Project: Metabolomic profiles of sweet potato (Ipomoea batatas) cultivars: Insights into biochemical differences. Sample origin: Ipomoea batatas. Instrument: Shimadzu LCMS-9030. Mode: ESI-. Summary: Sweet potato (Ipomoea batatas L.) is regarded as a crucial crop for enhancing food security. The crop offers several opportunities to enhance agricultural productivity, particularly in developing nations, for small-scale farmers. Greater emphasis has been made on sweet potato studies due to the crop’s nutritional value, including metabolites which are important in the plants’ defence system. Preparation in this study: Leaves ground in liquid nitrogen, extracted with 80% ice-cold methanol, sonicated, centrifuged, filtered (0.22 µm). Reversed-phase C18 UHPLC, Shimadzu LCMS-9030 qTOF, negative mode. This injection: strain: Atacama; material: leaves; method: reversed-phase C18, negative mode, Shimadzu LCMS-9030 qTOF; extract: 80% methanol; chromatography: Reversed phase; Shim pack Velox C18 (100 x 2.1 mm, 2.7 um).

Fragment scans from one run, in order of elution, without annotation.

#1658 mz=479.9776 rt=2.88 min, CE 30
# VERY STRONG, above 70% of base peak
411.988
# MEDIUM, 10-30%
411.882

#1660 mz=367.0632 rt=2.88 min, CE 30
# VERY STRONG, above 70% of base peak
279.085
# STRONG, 30-70%
323.072	367.063

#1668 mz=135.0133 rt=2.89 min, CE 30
# VERY STRONG, above 70% of base peak
134.038
# STRONG, 30-70%
135.045

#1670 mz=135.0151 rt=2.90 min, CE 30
# VERY STRONG, above 70% of base peak
134.037
# STRONG, 30-70%
135.044

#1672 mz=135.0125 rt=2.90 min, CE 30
# VERY STRONG, above 70% of base peak
107.050	117.367

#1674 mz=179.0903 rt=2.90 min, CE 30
# VERY STRONG, above 70% of base peak
135.045	134.037
# MEDIUM, 10-30%
107.050
# WEAK, below 10%
117.034	108.021	106.042	133.029	109.029

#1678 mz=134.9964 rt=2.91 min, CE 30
# VERY STRONG, above 70% of base peak
117.033

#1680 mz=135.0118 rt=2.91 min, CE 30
# VERY STRONG, above 70% of base peak
134.037

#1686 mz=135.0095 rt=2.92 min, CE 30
# VERY STRONG, above 70% of base peak
107.049

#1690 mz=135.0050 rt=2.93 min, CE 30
# VERY STRONG, above 70% of base peak
134.036
# MEDIUM, 10-30%
135.044

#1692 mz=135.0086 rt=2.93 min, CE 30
# VERY STRONG, above 70% of base peak
108.021

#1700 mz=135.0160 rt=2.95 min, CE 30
# VERY STRONG, above 70% of base peak
133.030

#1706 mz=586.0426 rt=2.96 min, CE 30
# VERY STRONG, above 70% of base peak
424.011	393.979
# STRONG, 30-70%
291.968	540.039	411.991	292.975
# MEDIUM, 10-30%
378.006	413.001	453.997	249.956

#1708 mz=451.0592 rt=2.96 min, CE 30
# VERY STRONG, above 70% of base peak
191.056
# STRONG, 30-70%
179.035	173.046

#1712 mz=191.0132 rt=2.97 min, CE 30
# VERY STRONG, above 70% of base peak
176.569

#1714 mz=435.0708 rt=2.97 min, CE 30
# VERY STRONG, above 70% of base peak
191.056
# MEDIUM, 10-30%
173.048	179.033	135.046

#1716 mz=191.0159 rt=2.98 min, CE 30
# VERY STRONG, above 70% of base peak
127.041

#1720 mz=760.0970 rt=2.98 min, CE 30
# VERY STRONG, above 70% of base peak
407.008	760.099
# STRONG, 30-70%
598.063	408.019

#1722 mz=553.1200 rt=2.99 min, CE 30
# VERY STRONG, above 70% of base peak
179.035	125.024	135.044
# MEDIUM, 10-30%
461.861

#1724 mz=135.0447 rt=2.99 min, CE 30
# VERY STRONG, above 70% of base peak
108.020	135.045

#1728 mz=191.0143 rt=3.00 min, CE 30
# VERY STRONG, above 70% of base peak
109.030

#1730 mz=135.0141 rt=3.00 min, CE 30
# VERY STRONG, above 70% of base peak
134.037
# MEDIUM, 10-30%
135.045

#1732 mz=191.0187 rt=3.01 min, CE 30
# VERY STRONG, above 70% of base peak
127.040
# STRONG, 30-70%
109.028

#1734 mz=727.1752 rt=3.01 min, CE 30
# VERY STRONG, above 70% of base peak
191.056
# STRONG, 30-70%
353.091
# MEDIUM, 10-30%
173.045
# WEAK, below 10%
375.069

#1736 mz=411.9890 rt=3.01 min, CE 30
# VERY STRONG, above 70% of base peak
324.009
# STRONG, 30-70%
323.001
# MEDIUM, 10-30%
204.961	366.992	206.976	411.989
# WEAK, below 10%
191.056	321.995	367.998

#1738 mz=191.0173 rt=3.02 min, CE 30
# VERY STRONG, above 70% of base peak
101.025

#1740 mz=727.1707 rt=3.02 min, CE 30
# VERY STRONG, above 70% of base peak
191.055
# STRONG, 30-70%
353.089
# MEDIUM, 10-30%
173.045
# WEAK, below 10%
179.037

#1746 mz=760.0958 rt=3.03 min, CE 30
# VERY STRONG, above 70% of base peak
407.007	760.100	598.066
# STRONG, 30-70%
408.016
# MEDIUM, 10-30%
553.063	346.012	552.058	578.579	425.016	198.927

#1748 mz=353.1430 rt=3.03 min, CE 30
# VERY STRONG, above 70% of base peak
191.056
# MEDIUM, 10-30%
135.045	173.045
# WEAK, below 10%
179.035	127.039	161.024	111.045	134.037

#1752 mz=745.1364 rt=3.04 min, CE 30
# VERY STRONG, above 70% of base peak
391.042
# MEDIUM, 10-30%
191.058

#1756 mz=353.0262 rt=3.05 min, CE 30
# VERY STRONG, above 70% of base peak
191.056
# MEDIUM, 10-30%
135.045	173.045
# WEAK, below 10%
179.035	127.040	161.024	111.045

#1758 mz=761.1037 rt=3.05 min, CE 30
# VERY STRONG, above 70% of base peak
407.007
# STRONG, 30-70%
761.101
# MEDIUM, 10-30%
408.011	599.062

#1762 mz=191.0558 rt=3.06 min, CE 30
# VERY STRONG, above 70% of base peak
191.059	109.029

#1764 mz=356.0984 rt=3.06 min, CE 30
# VERY STRONG, above 70% of base peak
191.057	193.060	194.064	192.061

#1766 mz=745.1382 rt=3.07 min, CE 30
# VERY STRONG, above 70% of base peak
391.044
# MEDIUM, 10-30%
375.071	191.055	375.040

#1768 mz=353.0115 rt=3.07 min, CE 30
# VERY STRONG, above 70% of base peak
191.056
# MEDIUM, 10-30%
135.045	173.045
# WEAK, below 10%
179.035	127.040	111.045	134.037	161.024

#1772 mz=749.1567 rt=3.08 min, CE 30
# VERY STRONG, above 70% of base peak
375.070
# WEAK, below 10%
197.895

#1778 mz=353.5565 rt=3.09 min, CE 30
# VERY STRONG, above 70% of base peak
191.056
# STRONG, 30-70%
192.059
# MEDIUM, 10-30%
135.044	179.034	173.046	136.048
# WEAK, below 10%
180.038	174.049	127.040	134.036	162.028	161.023

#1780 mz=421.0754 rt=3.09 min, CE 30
# VERY STRONG, above 70% of base peak
375.071
# STRONG, 30-70%
201.017	179.035
# MEDIUM, 10-30%
135.045	161.024	191.057	173.044
# WEAK, below 10%
157.027	134.038

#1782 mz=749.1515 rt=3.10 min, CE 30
# VERY STRONG, above 70% of base peak
375.070

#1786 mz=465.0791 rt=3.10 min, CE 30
# VERY STRONG, above 70% of base peak
191.055
# MEDIUM, 10-30%
375.072

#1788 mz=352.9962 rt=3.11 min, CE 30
# VERY STRONG, above 70% of base peak
191.056
# MEDIUM, 10-30%
135.045	173.045
# WEAK, below 10%
179.035	127.040	161.024	111.045	134.037

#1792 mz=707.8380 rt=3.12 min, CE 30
# VERY STRONG, above 70% of base peak
191.056
# STRONG, 30-70%
353.088	354.092	173.045
# MEDIUM, 10-30%
179.034	192.060	174.049
# WEAK, below 10%
180.038	135.045

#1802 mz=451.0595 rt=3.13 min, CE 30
# VERY STRONG, above 70% of base peak
191.056
# MEDIUM, 10-30%
173.046
# WEAK, below 10%
179.035

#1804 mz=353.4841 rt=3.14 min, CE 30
# VERY STRONG, above 70% of base peak
191.056
# MEDIUM, 10-30%
135.045	173.045
# WEAK, below 10%
179.034	192.060	127.040	161.024	134.037	111.045	171.030

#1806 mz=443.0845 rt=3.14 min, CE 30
# VERY STRONG, above 70% of base peak
191.056
# STRONG, 30-70%
179.034
# MEDIUM, 10-30%
173.043
# WEAK, below 10%
267.238

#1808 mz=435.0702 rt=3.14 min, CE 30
# VERY STRONG, above 70% of base peak
191.056
# MEDIUM, 10-30%
173.045
# WEAK, below 10%
179.033	135.043

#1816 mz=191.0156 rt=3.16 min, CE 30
# VERY STRONG, above 70% of base peak
127.040

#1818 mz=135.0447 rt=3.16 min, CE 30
# VERY STRONG, above 70% of base peak
134.037

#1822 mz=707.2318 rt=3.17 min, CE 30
# VERY STRONG, above 70% of base peak
191.056
# STRONG, 30-70%
353.088	173.045	179.035
# WEAK, below 10%
135.045

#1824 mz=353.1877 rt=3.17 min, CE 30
# VERY STRONG, above 70% of base peak
191.056
# MEDIUM, 10-30%
135.045	173.045
# WEAK, below 10%
179.035	127.039	161.024	111.045

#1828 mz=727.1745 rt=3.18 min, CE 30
# VERY STRONG, above 70% of base peak
191.056
# STRONG, 30-70%
353.087
# MEDIUM, 10-30%
173.045
# WEAK, below 10%
375.070	179.035	354.080

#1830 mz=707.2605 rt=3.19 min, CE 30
# VERY STRONG, above 70% of base peak
191.056	353.088
# STRONG, 30-70%
173.045	179.035
# WEAK, below 10%
135.045

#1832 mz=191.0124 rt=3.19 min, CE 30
# VERY STRONG, above 70% of base peak
109.029
# STRONG, 30-70%
108.023

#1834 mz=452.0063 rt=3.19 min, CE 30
# VERY STRONG, above 70% of base peak
192.059	191.056
# STRONG, 30-70%
233.960	234.969
# MEDIUM, 10-30%
363.015

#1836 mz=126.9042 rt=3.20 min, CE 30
# VERY STRONG, above 70% of base peak
126.904

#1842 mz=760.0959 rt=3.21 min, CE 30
# VERY STRONG, above 70% of base peak
407.007	598.063
# STRONG, 30-70%
760.093	408.015	553.062
# MEDIUM, 10-30%
406.002	552.058	362.011	346.014	275.971	364.025	425.020
# WEAK, below 10%
191.055	568.031

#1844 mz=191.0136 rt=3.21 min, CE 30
# VERY STRONG, above 70% of base peak
109.029
# STRONG, 30-70%
127.041	111.009

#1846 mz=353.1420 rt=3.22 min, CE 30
# VERY STRONG, above 70% of base peak
191.056
# STRONG, 30-70%
135.045
# MEDIUM, 10-30%
173.045
# WEAK, below 10%
179.035	127.040	161.024	111.045	134.037

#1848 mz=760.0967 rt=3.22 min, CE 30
# VERY STRONG, above 70% of base peak
598.063	407.007	760.095
# STRONG, 30-70%
408.017	553.066
# MEDIUM, 10-30%
714.095	346.013	436.032	406.000	425.018	362.011	275.974
# WEAK, below 10%
552.067	466.018

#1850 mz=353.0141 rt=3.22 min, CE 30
# VERY STRONG, above 70% of base peak
191.056
# STRONG, 30-70%
135.045
# MEDIUM, 10-30%
173.045
# WEAK, below 10%
179.035	127.040	161.024	111.045	134.037

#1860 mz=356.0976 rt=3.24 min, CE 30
# VERY STRONG, above 70% of base peak
193.061
# STRONG, 30-70%
135.047	194.064	136.049	192.060

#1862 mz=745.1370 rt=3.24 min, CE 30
# VERY STRONG, above 70% of base peak
391.043
# MEDIUM, 10-30%
375.069	353.090
# WEAK, below 10%
173.046

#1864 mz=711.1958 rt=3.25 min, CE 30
# VERY STRONG, above 70% of base peak
423.688	354.092	192.059	193.058	191.055	181.040
# STRONG, 30-70%
173.046

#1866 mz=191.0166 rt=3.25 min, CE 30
# VERY STRONG, above 70% of base peak
109.030	127.040
# STRONG, 30-70%
108.021

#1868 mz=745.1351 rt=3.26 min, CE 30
# VERY STRONG, above 70% of base peak
391.044
# MEDIUM, 10-30%
375.072

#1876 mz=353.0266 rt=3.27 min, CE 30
# VERY STRONG, above 70% of base peak
191.056
# STRONG, 30-70%
135.045
# MEDIUM, 10-30%
173.045
# WEAK, below 10%
179.035	127.040	161.024	111.045	134.037

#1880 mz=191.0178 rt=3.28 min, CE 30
# VERY STRONG, above 70% of base peak
109.029

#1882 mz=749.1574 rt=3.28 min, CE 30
# VERY STRONG, above 70% of base peak
375.071

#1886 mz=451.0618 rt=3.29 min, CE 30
# VERY STRONG, above 70% of base peak
191.056
# MEDIUM, 10-30%
173.044
# WEAK, below 10%
179.034	135.046

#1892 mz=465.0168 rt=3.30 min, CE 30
# VERY STRONG, above 70% of base peak
191.056
# STRONG, 30-70%
192.997
# MEDIUM, 10-30%
173.047	110.976	375.070
# WEAK, below 10%
167.017

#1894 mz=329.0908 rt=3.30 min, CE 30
# VERY STRONG, above 70% of base peak
329.089

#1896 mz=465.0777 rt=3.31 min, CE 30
# VERY STRONG, above 70% of base peak
191.056
# MEDIUM, 10-30%
192.996
# WEAK, below 10%
179.035

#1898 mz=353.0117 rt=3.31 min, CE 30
# VERY STRONG, above 70% of base peak
191.056
# MEDIUM, 10-30%
135.045	173.045
# WEAK, below 10%
179.035	127.040	161.024	111.045	137.024

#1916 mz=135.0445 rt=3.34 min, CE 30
# VERY STRONG, above 70% of base peak
134.040

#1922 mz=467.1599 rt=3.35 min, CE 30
# VERY STRONG, above 70% of base peak
467.160
# MEDIUM, 10-30%
409.115	191.055	331.051	387.171

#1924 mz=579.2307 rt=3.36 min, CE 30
# VERY STRONG, above 70% of base peak
221.118
# STRONG, 30-70%
380.952

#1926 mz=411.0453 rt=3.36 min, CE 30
# VERY STRONG, above 70% of base peak
191.056
# STRONG, 30-70%
375.069	201.015	179.034

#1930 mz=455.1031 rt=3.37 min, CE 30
# VERY STRONG, above 70% of base peak
455.102
# STRONG, 30-70%
149.998
# MEDIUM, 10-30%
208.136

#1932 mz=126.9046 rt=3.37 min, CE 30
# VERY STRONG, above 70% of base peak
126.905

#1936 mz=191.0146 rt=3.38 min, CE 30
# VERY STRONG, above 70% of base peak
109.029
# STRONG, 30-70%
162.022

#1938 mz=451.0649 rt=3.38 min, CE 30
# VERY STRONG, above 70% of base peak
191.055
# MEDIUM, 10-30%
173.045
# WEAK, below 10%
189.213

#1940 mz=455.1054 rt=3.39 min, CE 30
# VERY STRONG, above 70% of base peak
455.102
# STRONG, 30-70%
173.046
# MEDIUM, 10-30%
191.050	437.089

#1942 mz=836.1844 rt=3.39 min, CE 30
# VERY STRONG, above 70% of base peak
371.024
# MEDIUM, 10-30%
248.985	644.124	836.183	327.031	563.082

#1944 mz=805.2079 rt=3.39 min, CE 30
# VERY STRONG, above 70% of base peak
263.077	165.020
# STRONG, 30-70%
179.057	463.090

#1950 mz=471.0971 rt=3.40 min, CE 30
# VERY STRONG, above 70% of base peak
471.095
# STRONG, 30-70%
116.927
# MEDIUM, 10-30%
172.817

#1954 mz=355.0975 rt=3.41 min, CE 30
# VERY STRONG, above 70% of base peak
193.060	191.056
# STRONG, 30-70%
135.046
# MEDIUM, 10-30%
192.060	175.050

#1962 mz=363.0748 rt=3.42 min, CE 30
# VERY STRONG, above 70% of base peak
363.076

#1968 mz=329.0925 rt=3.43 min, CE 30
# VERY STRONG, above 70% of base peak
329.090

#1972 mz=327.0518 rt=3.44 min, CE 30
# VERY STRONG, above 70% of base peak
118.942	267.031
# WEAK, below 10%
301.044

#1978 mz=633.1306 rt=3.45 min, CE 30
# VERY STRONG, above 70% of base peak
305.070
# WEAK, below 10%
327.053	225.115
